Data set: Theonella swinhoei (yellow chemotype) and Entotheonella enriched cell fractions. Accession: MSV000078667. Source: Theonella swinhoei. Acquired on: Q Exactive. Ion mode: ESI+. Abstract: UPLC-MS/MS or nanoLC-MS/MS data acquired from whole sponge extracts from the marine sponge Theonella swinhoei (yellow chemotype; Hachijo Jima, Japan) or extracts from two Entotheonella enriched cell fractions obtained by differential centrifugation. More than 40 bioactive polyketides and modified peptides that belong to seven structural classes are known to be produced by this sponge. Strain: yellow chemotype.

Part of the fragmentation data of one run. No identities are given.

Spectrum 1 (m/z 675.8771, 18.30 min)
1. 105.034 <275>
2. 113.060 <1000>
3. 114.063 <65>
4. 133.086 <215>
5. 149.060 <33>
6. 151.112 <31>
7. 153.091 <30>
8. 167.071 <49>
9. 169.101 <52>
10. 173.060 <124>
11. 175.076 <70>
12. 177.112 <40>
13. 179.107 <39>
14. 197.117 <32>
15. 211.148 <32>
16. 227.200 <90>
17. 228.204 <59>
18. 239.128 <37>

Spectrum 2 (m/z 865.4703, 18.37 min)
1. 121.101 <115>
2. 133.086 <1000>
3. 149.060 <140>
4. 151.112 <136>
5. 153.091 <161>
6. 167.071 <261>
7. 169.101 <192>
8. 173.060 <610>
9. 175.076 <316>
10. 177.112 <221>
11. 179.107 <193>
12. 195.080 <150>
13. 197.117 <166>
14. 211.148 <130>
15. 219.101 <129>
16. 239.127 <234>
17. 241.143 <211>
18. 367.213 <118>

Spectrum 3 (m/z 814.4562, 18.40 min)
1. 113.060 <1000>
2. 114.063 <71>
3. 133.086 <280>
4. 149.024 <38>
5. 149.060 <39>
6. 151.112 <39>
7. 153.091 <44>
8. 167.070 <76>
9. 169.101 <51>
10. 173.060 <178>
11. 175.076 <92>
12. 177.113 <55>
13. 179.107 <50>
14. 195.081 <42>
15. 197.118 <44>
16. 219.101 <47>
17. 239.129 <62>
18. 241.142 <43>

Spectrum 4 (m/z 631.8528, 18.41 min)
1. 89.060 <343>
2. 103.076 <33>
3. 105.034 <288>
4. 113.060 <1000>
5. 114.063 <66>
6. 133.086 <206>
7. 149.060 <30>
8. 151.112 <32>
9. 167.071 <46>
10. 169.101 <49>
11. 173.060 <119>
12. 175.076 <80>
13. 177.112 <31>
14. 179.107 <34>
15. 197.117 <30>
16. 227.200 <207>
17. 228.204 <152>
18. 239.128 <35>

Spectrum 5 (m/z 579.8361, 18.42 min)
1. 87.045 <47>
2. 89.060 <259>
3. 105.034 <191>
4. 113.060 <1000>
5. 114.063 <67>
6. 133.086 <127>
7. 151.112 <21>
8. 167.070 <30>
9. 169.101 <23>
10. 173.060 <60>
11. 175.075 <60>
12. 177.112 <20>
13. 179.107 <24>
14. 197.117 <21>
15. 241.180 <28>
16. 255.138 <24>

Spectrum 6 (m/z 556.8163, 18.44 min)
1. 87.045 <49>
2. 89.060 <272>
3. 105.034 <182>
4. 113.060 <1000>
5. 114.063 <70>
6. 133.086 <132>
7. 167.070 <26>
8. 171.138 <144>
9. 173.060 <57>
10. 175.075 <55>
11. 177.113 <20>
12. 179.107 <20>
13. 227.200 <22>

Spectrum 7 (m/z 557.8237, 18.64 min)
1. 87.045 <45>
2. 89.060 <251>
3. 105.034 <171>
4. 113.060 <1000>
5. 114.063 <68>
6. 121.065 <21>
7. 133.086 <125>
8. 167.070 <27>
9. 169.101 <22>
10. 171.138 <135>
11. 173.060 <56>
12. 175.075 <45>
13. 219.137 <20>

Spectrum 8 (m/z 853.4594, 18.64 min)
1. 133.086 <1000>
2. 149.060 <140>
3. 151.112 <135>
4. 153.091 <151>
5. 167.070 <245>
6. 169.101 <503>
7. 173.060 <556>
8. 175.076 <269>
9. 177.112 <198>
10. 179.107 <159>
11. 195.080 <145>
12. 197.117 <140>
13. 209.133 <139>
14. 211.148 <503>
15. 221.133 <206>
16. 237.128 <230>
17. 239.127 <153>
18. 241.141 <133>

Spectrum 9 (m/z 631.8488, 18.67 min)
1. 89.060 <336>
2. 103.076 <36>
3. 105.034 <300>
4. 113.060 <1000>
5. 114.063 <63>
6. 133.086 <208>
7. 151.112 <34>
8. 167.071 <49>
9. 169.101 <52>
10. 173.060 <123>
11. 175.075 <80>
12. 177.112 <35>
13. 179.107 <37>
14. 197.117 <35>
15. 199.169 <36>
16. 227.200 <198>
17. 228.204 <149>
18. 239.128 <41>

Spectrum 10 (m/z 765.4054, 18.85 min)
1. 113.060 <1000>
2. 114.063 <69>
3. 133.086 <188>
4. 149.060 <29>
5. 151.112 <27>
6. 153.091 <29>
7. 167.070 <46>
8. 169.101 <83>
9. 173.060 <106>
10. 175.076 <54>
11. 177.112 <35>
12. 179.107 <33>
13. 195.081 <29>
14. 197.096 <25>
15. 197.117 <24>
16. 211.148 <75>
17. 239.128 <26>
18. 285.111 <28>

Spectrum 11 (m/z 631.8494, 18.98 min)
1. 89.060 <339>
2. 103.076 <43>
3. 105.034 <310>
4. 113.060 <1000>
5. 114.063 <64>
6. 133.086 <205>
7. 149.060 <31>
8. 167.070 <46>
9. 169.101 <52>
10. 173.060 <135>
11. 175.076 <66>
12. 177.112 <33>
13. 179.107 <38>
14. 197.117 <36>
15. 199.169 <36>
16. 227.201 <221>
17. 228.204 <167>
18. 239.128 <39>

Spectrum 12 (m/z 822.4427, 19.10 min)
1. 114.063 <258>
2. 119.086 <319>
3. 133.086 <1000>
4. 135.081 <198>
5. 149.060 <164>
6. 151.112 <148>
7. 153.091 <181>
8. 167.070 <288>
9. 169.101 <211>
10. 173.060 <731>
11. 175.076 <416>
12. 177.112 <195>
13. 179.107 <192>
14. 197.117 <157>
15. 219.101 <181>
16. 239.128 <253>
17. 241.143 <195>
18. 367.213 <246>

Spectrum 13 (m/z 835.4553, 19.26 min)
1. 133.086 <1000>
2. 149.060 <165>
3. 151.076 <119>
4. 151.112 <136>
5. 153.091 <169>
6. 167.071 <286>
7. 169.101 <195>
8. 173.060 <705>
9. 175.076 <330>
10. 177.112 <216>
11. 179.107 <182>
12. 195.081 <149>
13. 197.097 <114>
14. 197.118 <145>
15. 217.086 <125>
16. 219.101 <118>
17. 239.128 <205>
18. 241.141 <132>

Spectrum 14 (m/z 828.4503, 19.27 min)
1. 133.086 <1000>
2. 149.060 <161>
3. 151.112 <165>
4. 153.091 <164>
5. 167.070 <289>
6. 169.101 <203>
7. 173.060 <712>
8. 175.076 <331>
9. 177.112 <205>
10. 179.107 <214>
11. 195.081 <158>
12. 197.096 <144>
13. 197.117 <169>
14. 217.086 <139>
15. 219.101 <142>
16. 239.128 <209>
17. 241.143 <241>
18. 437.188 <130>

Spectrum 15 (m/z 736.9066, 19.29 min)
1. 105.034 <289>
2. 113.060 <1000>
3. 114.063 <65>
4. 121.065 <27>
5. 133.086 <220>
6. 149.060 <33>
7. 151.112 <34>
8. 153.091 <34>
9. 167.070 <58>
10. 169.101 <48>
11. 173.060 <148>
12. 175.076 <79>
13. 177.112 <39>
14. 179.107 <40>
15. 195.081 <31>
16. 197.117 <35>
17. 239.128 <47>
18. 241.143 <33>

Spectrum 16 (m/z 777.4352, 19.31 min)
1. 113.060 <1000>
2. 114.063 <67>
3. 133.086 <238>
4. 149.024 <52>
5. 149.060 <40>
6. 153.091 <42>
7. 167.071 <68>
8. 169.101 <53>
9. 173.060 <183>
10. 175.076 <102>
11. 177.112 <50>
12. 179.107 <46>
13. 181.086 <59>
14. 195.080 <40>
15. 197.117 <42>
16. 219.101 <39>
17. 239.127 <58>
18. 757.550 <42>

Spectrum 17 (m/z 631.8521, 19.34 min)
1. 89.060 <321>
2. 103.076 <45>
3. 105.034 <317>
4. 113.060 <1000>
5. 114.063 <66>
6. 133.086 <203>
7. 149.060 <35>
8. 167.070 <51>
9. 169.101 <57>
10. 173.060 <152>
11. 175.075 <79>
12. 179.107 <35>
13. 197.117 <34>
14. 199.169 <51>
15. 211.148 <41>
16. 227.200 <274>
17. 228.204 <210>
18. 239.128 <35>

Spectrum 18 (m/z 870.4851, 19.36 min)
1. 133.086 <1000>
2. 149.060 <160>
3. 151.076 <125>
4. 151.112 <165>
5. 153.091 <169>
6. 167.070 <299>
7. 169.101 <214>
8. 173.060 <727>
9. 175.076 <343>
10. 177.112 <209>
11. 179.107 <215>
12. 195.081 <161>
13. 197.096 <127>
14. 197.117 <169>
15. 217.086 <123>
16. 219.101 <127>
17. 239.128 <248>
18. 241.142 <223>

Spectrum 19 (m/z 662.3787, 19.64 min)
1. 105.034 <340>
2. 113.060 <1000>
3. 114.063 <68>
4. 121.065 <51>
5. 133.086 <212>
6. 149.060 <37>
7. 151.075 <30>
8. 151.112 <47>
9. 167.071 <54>
10. 169.101 <49>
11. 173.060 <155>
12. 175.075 <81>
13. 177.112 <34>
14. 179.107 <48>
15. 195.081 <33>
16. 197.117 <47>
17. 239.128 <43>
18. 241.144 <33>

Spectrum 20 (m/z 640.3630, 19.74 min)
1. 89.060 <297>
2. 105.034 <323>
3. 113.060 <1000>
4. 114.063 <80>
5. 133.086 <193>
6. 149.060 <34>
7. 151.112 <43>
8. 167.070 <50>
9. 169.101 <50>
10. 173.060 <137>
11. 175.076 <75>
12. 177.112 <32>
13. 179.107 <46>
14. 197.117 <47>
15. 227.200 <119>
16. 239.128 <40>
17. 448.363 <40>
18. 624.467 <74>

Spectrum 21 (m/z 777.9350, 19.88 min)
1. 113.060 <1000>
2. 114.063 <65>
3. 129.055 <46>
4. 133.086 <222>
5. 147.065 <42>
6. 149.024 <76>
7. 149.060 <42>
8. 153.091 <41>
9. 167.071 <74>
10. 169.101 <54>
11. 173.060 <191>
12. 175.076 <94>
13. 177.112 <48>
14. 179.107 <48>
15. 181.086 <44>
16. 195.081 <39>
17. 239.128 <63>
18. 241.144 <40>

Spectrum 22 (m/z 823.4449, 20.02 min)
1. 114.063 <283>
2. 119.086 <426>
3. 133.086 <1000>
4. 135.081 <247>
5. 149.060 <177>
6. 151.112 <164>
7. 153.091 <173>
8. 167.071 <307>
9. 169.101 <238>
10. 173.060 <766>
11. 175.076 <383>
12. 177.112 <220>
13. 179.107 <200>
14. 195.081 <182>
15. 197.117 <178>
16. 219.101 <168>
17. 239.128 <269>
18. 241.142 <193>

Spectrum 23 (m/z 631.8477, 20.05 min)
1. 89.060 <317>
2. 103.076 <61>
3. 105.034 <339>
4. 113.060 <1000>
5. 114.063 <63>
6. 133.086 <189>
7. 151.112 <47>
8. 167.070 <46>
9. 169.101 <47>
10. 173.060 <148>
11. 175.075 <87>
12. 179.106 <50>
13. 197.117 <38>
14. 199.169 <74>
15. 227.200 <373>
16. 228.204 <285>
17. 229.206 <43>
18. 239.128 <38>

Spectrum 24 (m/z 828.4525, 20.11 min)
1. 133.086 <1000>
2. 149.060 <191>
3. 151.112 <164>
4. 153.091 <162>
5. 167.070 <294>
6. 169.101 <221>
7. 173.060 <793>
8. 175.076 <394>
9. 177.112 <209>
10. 179.107 <193>
11. 185.096 <158>
12. 195.081 <179>
13. 197.117 <189>
14. 219.101 <177>
15. 239.106 <201>
16. 239.128 <191>
17. 241.144 <200>
18. 437.191 <230>

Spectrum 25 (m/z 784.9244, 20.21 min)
1. 113.060 <1000>
2. 114.063 <64>
3. 133.086 <228>
4. 149.060 <41>
5. 151.112 <42>
6. 153.091 <41>
7. 167.070 <68>
8. 169.101 <56>
9. 173.060 <204>
10. 175.076 <92>
11. 177.112 <51>
12. 179.107 <52>
13. 185.096 <38>
14. 195.081 <41>
15. 197.096 <40>
16. 197.117 <50>
17. 239.128 <53>
18. 241.143 <54>

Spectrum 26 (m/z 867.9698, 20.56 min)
1. 133.086 <1000>
2. 149.060 <184>
3. 151.112 <165>
4. 153.091 <198>
5. 167.070 <328>
6. 169.101 <233>
7. 173.060 <814>
8. 175.076 <384>
9. 177.112 <206>
10. 179.107 <201>
11. 185.096 <144>
12. 195.081 <194>
13. 197.097 <144>
14. 197.117 <174>
15. 217.086 <145>
16. 219.101 <156>
17. 239.128 <234>
18. 241.142 <198>

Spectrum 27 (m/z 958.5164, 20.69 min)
1. 133.086 <1000>
2. 149.060 <200>
3. 151.075 <148>
4. 151.112 <178>
5. 153.091 <182>
6. 167.070 <323>
7. 169.101 <233>
8. 173.060 <821>
9. 175.076 <379>
10. 177.112 <235>
11. 179.107 <203>
12. 185.096 <162>
13. 195.080 <214>
14. 197.117 <157>
15. 219.101 <188>
16. 239.127 <265>
17. 241.142 <158>
18. 285.111 <145>

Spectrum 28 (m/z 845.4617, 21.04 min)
1. 133.086 <1000>
2. 149.060 <209>
3. 151.112 <180>
4. 153.091 <196>
5. 167.070 <353>
6. 169.101 <271>
7. 173.060 <993>
8. 175.076 <502>
9. 177.112 <203>
10. 179.107 <225>
11. 195.081 <203>
12. 197.117 <173>
13. 217.086 <178>
14. 219.101 <210>
15. 239.128 <237>
16. 652.501 <177>
17. 696.526 <168>
18. 828.603 <201>

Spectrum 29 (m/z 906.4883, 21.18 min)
1. 133.086 <1000>
2. 149.060 <192>
3. 151.076 <160>
4. 151.112 <161>
5. 153.091 <178>
6. 167.070 <324>
7. 169.101 <320>
8. 173.060 <874>
9. 175.076 <642>
10. 177.112 <234>
11. 179.107 <196>
12. 195.081 <176>
13. 197.117 <168>
14. 211.148 <277>
15. 217.086 <168>
16. 219.102 <393>
17. 239.128 <235>
18. 241.142 <197>

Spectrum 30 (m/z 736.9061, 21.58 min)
1. 105.034 <372>
2. 113.060 <1000>
3. 114.063 <66>
4. 133.086 <189>
5. 149.023 <99>
6. 149.060 <43>
7. 151.112 <30>
8. 167.070 <51>
9. 169.101 <52>
10. 173.060 <172>
11. 175.075 <95>
12. 177.112 <35>
13. 179.107 <37>
14. 185.096 <32>
15. 195.081 <34>
16. 197.117 <30>
17. 219.101 <31>
18. 239.128 <40>

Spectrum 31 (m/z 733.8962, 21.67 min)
1. 105.034 <395>
2. 113.060 <1000>
3. 114.063 <65>
4. 133.086 <195>
5. 149.023 <131>
6. 149.060 <43>
7. 151.075 <33>
8. 167.070 <52>
9. 169.101 <53>
10. 173.060 <189>
11. 174.992 <42>
12. 175.075 <91>
13. 177.112 <32>
14. 179.106 <36>
15. 195.081 <36>
16. 239.128 <35>
17. 713.523 <65>
18. 731.534 <39>

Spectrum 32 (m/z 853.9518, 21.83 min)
1. 133.086 <961>
2. 149.060 <231>
3. 151.076 <178>
4. 153.091 <175>
5. 167.070 <335>
6. 169.101 <259>
7. 173.060 <1000>
8. 175.076 <471>
9. 177.112 <223>
10. 179.107 <203>
11. 185.096 <164>
12. 195.081 <206>
13. 197.096 <161>
14. 197.117 <164>
15. 213.091 <152>
16. 219.101 <187>
17. 239.128 <244>
18. 241.141 <152>

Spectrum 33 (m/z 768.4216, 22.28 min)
1. 113.060 <1000>
2. 114.063 <64>
3. 133.086 <170>
4. 149.060 <42>
5. 151.076 <33>
6. 151.112 <31>
7. 153.091 <37>
8. 167.070 <52>
9. 169.101 <48>
10. 173.060 <190>
11. 175.076 <85>
12. 177.112 <29>
13. 179.107 <32>
14. 195.081 <40>
15. 197.096 <28>
16. 217.086 <28>
17. 219.101 <30>
18. 239.128 <33>

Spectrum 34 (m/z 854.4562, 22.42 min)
1. 133.086 <922>
2. 149.060 <226>
3. 151.076 <175>
4. 151.112 <164>
5. 153.091 <175>
6. 167.070 <311>
7. 169.101 <269>
8. 173.060 <1000>
9. 175.076 <467>
10. 177.112 <189>
11. 179.107 <190>
12. 185.096 <175>
13. 195.080 <215>
14. 197.096 <164>
15. 197.117 <157>
16. 217.086 <163>
17. 219.101 <183>
18. 239.128 <227>

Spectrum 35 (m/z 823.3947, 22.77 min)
1. 114.063 <138>
2. 119.086 <1000>
3. 120.089 <106>
4. 133.086 <436>
5. 135.081 <429>
6. 149.060 <115>
7. 151.076 <86>
8. 153.091 <82>
9. 166.053 <121>
10. 167.070 <131>
11. 169.101 <139>
12. 173.060 <464>
13. 175.076 <243>
14. 177.113 <89>
15. 179.107 <103>
16. 195.081 <101>
17. 217.085 <86>
18. 239.128 <106>

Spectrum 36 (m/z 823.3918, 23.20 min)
1. 114.063 <113>
2. 119.086 <1000>
3. 120.089 <113>
4. 133.086 <353>
5. 135.081 <418>
6. 149.060 <91>
7. 151.075 <70>
8. 153.091 <70>
9. 166.053 <78>
10. 167.070 <123>
11. 169.101 <109>
12. 173.060 <409>
13. 175.076 <185>
14. 177.112 <70>
15. 179.107 <70>
16. 195.081 <86>
17. 219.101 <76>
18. 239.128 <91>

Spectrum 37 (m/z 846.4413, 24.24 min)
1. 59.050 <36>
2. 69.034 <79>
3. 73.029 <23>
4. 87.045 <35>
5. 89.060 <110>
6. 105.034 <86>
7. 107.086 <55>
8. 111.045 <22>
9. 113.060 <215>
10. 119.086 <1000>
11. 120.089 <94>
12. 129.055 <48>
13. 133.086 <34>
14. 135.081 <360>
15. 136.084 <37>
16. 147.065 <32>
17. 173.060 <29>
18. 227.200 <106>

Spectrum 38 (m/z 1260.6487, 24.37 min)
1. 87.045 <26>
2. 89.060 <81>
3. 91.055 <42>
4. 105.034 <77>
5. 107.086 <62>
6. 111.044 <21>
7. 113.060 <241>
8. 119.086 <1000>
9. 120.089 <84>
10. 129.055 <44>
11. 133.065 <21>
12. 133.086 <38>
13. 135.081 <337>
14. 136.084 <26>
15. 147.065 <34>
16. 173.060 <27>
17. 281.138 <22>

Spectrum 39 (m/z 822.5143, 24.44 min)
1. 69.034 <88>
2. 73.029 <23>
3. 87.045 <35>
4. 89.060 <108>
5. 105.034 <94>
6. 107.086 <69>
7. 111.044 <30>
8. 113.060 <212>
9. 119.086 <1000>
10. 120.089 <97>
11. 129.055 <54>
12. 133.086 <32>
13. 135.081 <397>
14. 136.084 <41>
15. 147.065 <31>
16. 173.060 <34>
17. 227.200 <43>

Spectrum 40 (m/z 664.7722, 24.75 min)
1. 149.023 <395>
2. 167.070 <194>
3. 169.026 <269>
4. 169.101 <216>
5. 171.138 <164>
6. 173.060 <784>
7. 175.076 <321>
8. 177.112 <349>
9. 225.042 <176>
10. 227.200 <233>
11. 244.263 <359>
12. 272.294 <254>
13. 274.274 <264>
14. 285.010 <185>
15. 288.290 <528>
16. 307.263 <649>
17. 359.028 <1000>
18. 495.270 <201>

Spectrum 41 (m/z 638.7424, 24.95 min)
1. 133.086 <205>
2. 149.023 <43>
3. 169.026 <96>
4. 169.101 <20>
5. 171.138 <142>
6. 173.060 <66>
7. 175.076 <29>
8. 177.113 <51>
9. 213.052 <22>
10. 225.185 <27>
11. 227.201 <1000>
12. 241.180 <35>
13. 288.290 <31>
14. 307.263 <112>
15. 308.267 <25>
16. 636.402 <51>

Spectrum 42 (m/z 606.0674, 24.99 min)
1. 133.086 <384>
2. 141.164 <37>
3. 169.026 <1000>
4. 177.112 <145>
5. 185.190 <45>
6. 213.052 <293>
7. 229.216 <45>
8. 231.062 <60>
9. 257.078 <255>
10. 275.089 <85>
11. 301.104 <172>
12. 307.262 <36>
13. 319.115 <56>
14. 345.130 <65>
15. 363.141 <43>
16. 407.167 <32>
17. 451.193 <84>
18. 591.351 <214>

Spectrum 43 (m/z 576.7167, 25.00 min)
1. 125.000 <442>
2. 133.086 <1000>
3. 149.023 <206>
4. 155.143 <150>
5. 169.026 <299>
6. 171.138 <329>
7. 173.060 <160>
8. 175.076 <86>
9. 177.113 <244>
10. 199.169 <116>
11. 213.053 <83>
12. 227.201 <153>
13. 239.166 <96>
14. 249.992 <212>
15. 268.003 <84>
16. 288.290 <224>
17. 307.263 <339>
18. 407.169 <107>

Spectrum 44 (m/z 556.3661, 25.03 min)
1. 119.086 <71>
2. 125.000 <98>
3. 133.086 <583>
4. 149.023 <230>
5. 169.026 <72>
6. 171.138 <88>
7. 177.112 <118>
8. 199.169 <303>
9. 225.185 <161>
10. 227.201 <1000>
11. 228.204 <609>
12. 229.207 <85>
13. 241.180 <129>
14. 256.227 <151>
15. 283.974 <81>
16. 307.263 <188>
17. 329.008 <91>
18. 469.166 <72>

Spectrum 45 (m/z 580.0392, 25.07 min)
1. 125.000 <388>
2. 133.086 <1000>
3. 149.023 <198>
4. 169.026 <224>
5. 171.138 <449>
6. 173.060 <167>
7. 177.112 <208>
8. 227.200 <593>
9. 241.180 <552>
10. 249.992 <160>
11. 307.263 <737>
12. 344.316 <197>
13. 388.342 <303>
14. 432.368 <179>
15. 476.395 <248>
16. 564.448 <688>
17. 577.390 <271>
18. 578.395 <257>

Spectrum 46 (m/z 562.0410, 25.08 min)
1. 117.091 <48>
2. 125.000 <1000>
3. 133.086 <316>
4. 141.164 <41>
5. 169.026 <762>
6. 177.112 <112>
7. 185.190 <45>
8. 213.052 <232>
9. 229.216 <34>
10. 231.063 <64>
11. 257.078 <194>
12. 275.089 <67>
13. 301.104 <117>
14. 319.115 <53>
15. 345.130 <40>
16. 363.141 <42>
17. 407.168 <87>
18. 547.324 <201>

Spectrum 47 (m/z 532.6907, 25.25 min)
1. 113.060 <358>
2. 125.000 <421>
3. 133.086 <1000>
4. 155.143 <179>
5. 169.026 <273>
6. 177.112 <248>
7. 199.169 <142>
8. 227.201 <255>
9. 244.264 <567>
10. 245.267 <120>
11. 257.959 <316>
12. 283.974 <442>
13. 284.981 <185>
14. 307.263 <317>
15. 328.001 <179>
16. 329.008 <374>
17. 363.142 <202>
18. 469.166 <154>

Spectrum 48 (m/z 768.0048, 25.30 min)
1. 109.102 <43>
2. 113.060 <1000>
3. 114.063 <64>
4. 125.000 <201>
5. 133.086 <343>
6. 149.023 <97>
7. 149.060 <51>
8. 167.070 <60>
9. 169.026 <74>
10. 169.101 <57>
11. 173.060 <209>
12. 175.076 <94>
13. 177.112 <50>
14. 193.050 <94>
15. 195.081 <42>
16. 244.263 <91>
17. 307.263 <99>
18. 766.499 <205>

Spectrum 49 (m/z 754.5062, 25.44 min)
1. 105.034 <454>
2. 109.102 <47>
3. 113.060 <1000>
4. 114.063 <67>
5. 117.091 <57>
6. 121.065 <63>
7. 125.000 <47>
8. 133.086 <362>
9. 149.023 <47>
10. 149.060 <45>
11. 167.070 <56>
12. 169.101 <57>
13. 173.060 <215>
14. 175.076 <94>
15. 177.112 <62>
16. 195.081 <40>
17. 227.201 <111>
18. 307.263 <120>

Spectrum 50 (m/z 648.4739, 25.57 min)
1. 95.086 <92>
2. 101.060 <132>
3. 103.076 <81>
4. 105.034 <464>
5. 113.060 <889>
6. 115.076 <126>
7. 117.091 <158>
8. 125.000 <153>
9. 133.086 <448>
10. 149.023 <208>
11. 169.026 <73>
12. 173.060 <200>
13. 175.076 <136>
14. 177.112 <70>
15. 227.200 <113>
16. 244.263 <1000>
17. 245.267 <127>
18. 557.217 <72>

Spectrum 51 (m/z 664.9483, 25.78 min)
1. 95.086 <157>
2. 101.060 <130>
3. 105.034 <485>
4. 109.102 <109>
5. 113.060 <1000>
6. 115.076 <113>
7. 117.091 <150>
8. 121.065 <136>
9. 133.086 <616>
10. 149.023 <203>
11. 173.060 <178>
12. 227.201 <144>
13. 272.295 <119>
14. 307.263 <243>
15. 359.028 <239>
16. 439.203 <110>
17. 495.266 <211>
18. 663.429 <529>

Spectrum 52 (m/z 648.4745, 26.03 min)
1. 95.086 <96>
2. 99.081 <79>
3. 101.060 <160>
4. 103.076 <106>
5. 105.034 <510>
6. 113.060 <1000>
7. 115.076 <145>
8. 117.091 <182>
9. 121.065 <80>
10. 125.000 <95>
11. 133.086 <500>
12. 149.023 <218>
13. 173.060 <218>
14. 175.076 <166>
15. 177.112 <79>
16. 227.201 <227>
17. 244.264 <189>
18. 288.290 <180>

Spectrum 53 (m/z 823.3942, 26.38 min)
1. 119.086 <1000>
2. 120.081 <270>
3. 133.086 <429>
4. 135.081 <473>
5. 149.023 <235>
6. 166.053 <247>
7. 167.070 <109>
8. 169.101 <110>
9. 173.060 <435>
10. 175.076 <180>
11. 227.201 <121>
12. 276.101 <141>
13. 279.136 <131>
14. 318.148 <168>
15. 321.170 <158>
16. 592.251 <105>
17. 705.334 <114>
18. 715.319 <214>

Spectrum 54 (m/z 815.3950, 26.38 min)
1. 113.060 <1000>
2. 114.063 <68>
3. 120.081 <137>
4. 133.086 <288>
5. 149.023 <516>
6. 149.060 <59>
7. 150.027 <63>
8. 167.034 <70>
9. 167.070 <68>
10. 169.101 <74>
11. 173.060 <239>
12. 175.076 <119>
13. 195.080 <58>
14. 227.200 <268>
15. 276.101 <68>
16. 318.148 <78>
17. 427.246 <126>
18. 715.318 <72>

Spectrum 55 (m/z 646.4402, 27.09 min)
1. 95.086 <131>
2. 101.060 <199>
3. 103.076 <151>
4. 105.034 <488>
5. 109.102 <101>
6. 113.060 <1000>
7. 115.076 <138>
8. 117.091 <196>
9. 121.065 <92>
10. 133.086 <691>
11. 149.023 <304>
12. 173.060 <222>
13. 175.076 <88>
14. 177.112 <110>
15. 225.185 <136>
16. 227.200 <732>
17. 228.204 <180>
18. 244.264 <109>

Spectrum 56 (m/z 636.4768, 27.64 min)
1. 89.060 <516>
2. 95.086 <52>
3. 99.081 <54>
4. 101.060 <78>
5. 105.034 <165>
6. 113.060 <375>
7. 115.076 <140>
8. 117.091 <205>
9. 125.000 <201>
10. 133.086 <300>
11. 149.023 <170>
12. 169.026 <76>
13. 173.060 <67>
14. 175.133 <74>
15. 227.200 <118>
16. 244.263 <377>
17. 245.267 <78>
18. 634.421 <1000>

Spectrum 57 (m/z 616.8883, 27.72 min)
1. 87.045 <39>
2. 89.060 <138>
3. 113.060 <23>
4. 133.086 <71>
5. 213.185 <25>
6. 227.200 <1000>
7. 228.204 <285>
8. 229.206 <36>

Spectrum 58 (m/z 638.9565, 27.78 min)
1. 89.060 <256>
2. 95.086 <41>
3. 99.081 <44>
4. 101.060 <44>
5. 105.034 <62>
6. 108.086 <23>
7. 113.060 <159>
8. 115.076 <94>
9. 117.091 <170>
10. 133.086 <141>
11. 149.023 <69>
12. 157.122 <37>
13. 171.138 <228>
14. 173.060 <23>
15. 175.133 <64>
16. 227.200 <1000>
17. 241.180 <24>
18. 447.293 <25>

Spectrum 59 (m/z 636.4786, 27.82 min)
1. 89.060 <558>
2. 97.065 <84>
3. 99.081 <165>
4. 101.060 <72>
5. 101.096 <99>
6. 105.034 <146>
7. 108.086 <143>
8. 113.060 <348>
9. 115.076 <412>
10. 117.091 <689>
11. 125.000 <165>
12. 133.086 <315>
13. 149.023 <171>
14. 157.122 <187>
15. 175.133 <256>
16. 227.201 <114>
17. 244.263 <185>
18. 634.421 <1000>

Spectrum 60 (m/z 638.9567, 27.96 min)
1. 89.060 <224>
2. 97.065 <38>
3. 99.081 <76>
4. 101.060 <38>
5. 101.097 <40>
6. 105.034 <53>
7. 108.086 <58>
8. 113.060 <119>
9. 115.076 <173>
10. 117.091 <289>
11. 133.086 <123>
12. 149.023 <40>
13. 157.122 <63>
14. 171.138 <183>
15. 175.133 <112>
16. 227.200 <1000>
17. 389.251 <44>
18. 447.292 <42>

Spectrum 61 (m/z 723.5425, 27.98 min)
1. 101.060 <43>
2. 105.034 <184>
3. 113.060 <344>
4. 115.076 <72>
5. 117.091 <99>
6. 125.000 <53>
7. 133.086 <183>
8. 149.023 <89>
9. 173.060 <62>
10. 175.076 <27>
11. 175.133 <37>
12. 177.112 <28>
13. 227.200 <48>
14. 247.206 <26>
15. 307.263 <25>
16. 316.321 <34>
17. 332.316 <61>
18. 721.470 <1000>

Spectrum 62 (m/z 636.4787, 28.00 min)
1. 89.060 <362>
2. 97.065 <114>
3. 99.081 <271>
4. 101.060 <58>
5. 101.097 <144>
6. 105.034 <118>
7. 108.086 <187>
8. 113.060 <257>
9. 115.076 <620>
10. 117.091 <1000>
11. 118.094 <69>
12. 125.000 <127>
13. 133.086 <203>
14. 149.023 <68>
15. 157.122 <274>
16. 175.133 <383>
17. 233.174 <137>
18. 634.422 <442>

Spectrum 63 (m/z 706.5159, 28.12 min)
1. 99.081 <58>
2. 101.060 <74>
3. 105.034 <211>
4. 106.087 <55>
5. 109.102 <50>
6. 113.060 <493>
7. 115.076 <137>
8. 117.091 <171>
9. 121.065 <84>
10. 133.086 <280>
11. 149.023 <195>
12. 173.060 <89>
13. 227.200 <368>
14. 228.204 <231>
15. 229.207 <87>
16. 313.234 <63>
17. 316.321 <1000>
18. 317.324 <253>

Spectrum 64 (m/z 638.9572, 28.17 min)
1. 89.060 <189>
2. 95.086 <24>
3. 99.081 <45>
4. 101.060 <30>
5. 105.034 <38>
6. 108.086 <28>
7. 113.060 <90>
8. 115.076 <104>
9. 117.091 <184>
10. 133.086 <99>
11. 157.122 <35>
12. 171.138 <127>
13. 175.133 <67>
14. 227.200 <1000>
15. 389.251 <40>
16. 447.293 <27>
17. 505.333 <26>
18. 563.373 <29>

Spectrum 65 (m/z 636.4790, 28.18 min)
1. 89.060 <439>
2. 97.065 <137>
3. 99.081 <302>
4. 101.060 <83>
5. 101.097 <172>
6. 105.034 <119>
7. 108.086 <271>
8. 113.060 <263>
9. 115.076 <659>
10. 117.091 <1000>
11. 125.000 <129>
12. 133.086 <248>
13. 149.023 <115>
14. 157.122 <278>
15. 175.133 <412>
16. 227.200 <73>
17. 233.174 <122>
18. 634.421 <677>

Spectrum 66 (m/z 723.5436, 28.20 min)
1. 101.060 <44>
2. 105.034 <143>
3. 109.102 <24>
4. 113.060 <305>
5. 114.063 <23>
6. 115.076 <59>
7. 117.091 <81>
8. 125.000 <45>
9. 133.086 <180>
10. 149.023 <81>
11. 173.060 <55>
12. 175.133 <32>
13. 177.112 <26>
14. 227.201 <42>
15. 247.206 <23>
16. 316.321 <31>
17. 332.316 <59>
18. 721.470 <1000>

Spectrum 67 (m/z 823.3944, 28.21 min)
1. 114.063 <180>
2. 119.086 <200>
3. 120.081 <520>
4. 133.086 <1000>
5. 149.023 <303>
6. 166.053 <320>
7. 167.070 <191>
8. 169.101 <184>
9. 173.060 <659>
10. 175.076 <262>
11. 177.114 <161>
12. 227.200 <396>
13. 279.137 <217>
14. 302.152 <162>
15. 618.301 <170>
16. 705.336 <213>
17. 715.319 <383>
18. 733.329 <186>

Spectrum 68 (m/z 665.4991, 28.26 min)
1. 101.060 <88>
2. 103.076 <89>
3. 105.034 <178>
4. 113.060 <439>
5. 115.076 <141>
6. 117.091 <230>
7. 133.086 <286>
8. 149.023 <122>
9. 167.055 <81>
10. 171.138 <118>
11. 175.133 <84>
12. 227.200 <96>
13. 272.294 <125>
14. 359.028 <233>
15. 439.204 <94>
16. 495.266 <170>
17. 496.269 <80>
18. 663.428 <1000>

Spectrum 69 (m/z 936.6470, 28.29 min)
1. 73.029 <30>
2. 87.045 <40>
3. 89.060 <135>
4. 95.086 <23>
5. 103.076 <176>
6. 105.034 <62>
7. 113.060 <151>
8. 133.086 <40>
9. 227.200 <1000>
10. 228.204 <147>

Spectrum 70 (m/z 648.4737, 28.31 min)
1. 95.086 <95>
2. 97.065 <153>
3. 99.081 <243>
4. 101.060 <141>
5. 103.076 <168>
6. 105.034 <254>
7. 108.086 <103>
8. 113.060 <553>
9. 115.076 <375>
10. 117.091 <560>
11. 133.086 <432>
12. 149.023 <145>
13. 157.122 <131>
14. 173.060 <133>
15. 175.074 <101>
16. 175.133 <144>
17. 227.201 <134>
18. 316.321 <1000>

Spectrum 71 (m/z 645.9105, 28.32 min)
1. 95.086 <207>
2. 99.045 <161>
3. 101.060 <200>
4. 103.076 <379>
5. 105.034 <360>
6. 113.060 <829>
7. 115.076 <245>
8. 117.091 <303>
9. 133.086 <678>
10. 149.023 <151>
11. 225.185 <527>
12. 227.201 <1000>
13. 228.204 <509>
14. 229.207 <188>
15. 241.180 <166>
16. 264.065 <185>
17. 316.321 <148>
18. 362.139 <158>

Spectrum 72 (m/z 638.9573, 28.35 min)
1. 89.060 <168>
2. 95.086 <27>
3. 97.065 <28>
4. 99.081 <42>
5. 101.060 <33>
6. 101.097 <24>
7. 105.034 <29>
8. 108.086 <35>
9. 113.060 <84>
10. 115.076 <110>
11. 117.091 <176>
12. 133.086 <90>
13. 149.023 <27>
14. 157.122 <41>
15. 171.138 <140>
16. 175.133 <60>
17. 227.201 <1000>
18. 389.250 <24>

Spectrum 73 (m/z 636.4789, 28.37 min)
1. 89.060 <479>
2. 97.065 <92>
3. 99.081 <247>
4. 101.060 <59>
5. 101.097 <109>
6. 105.034 <110>
7. 108.086 <190>
8. 113.060 <312>
9. 115.076 <504>
10. 117.091 <848>
11. 125.000 <155>
12. 133.086 <271>
13. 149.023 <65>
14. 157.122 <217>
15. 175.133 <348>
16. 227.201 <72>
17. 233.175 <102>
18. 634.422 <1000>

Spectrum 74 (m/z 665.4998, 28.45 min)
1. 97.065 <95>
2. 99.081 <161>
3. 101.060 <67>
4. 101.097 <68>
5. 103.076 <70>
6. 105.034 <119>
7. 108.086 <121>
8. 113.060 <282>
9. 115.076 <352>
10. 117.091 <625>
11. 133.086 <213>
12. 149.023 <75>
13. 157.122 <158>
14. 171.138 <91>
15. 175.133 <247>
16. 359.028 <146>
17. 495.265 <104>
18. 663.429 <1000>
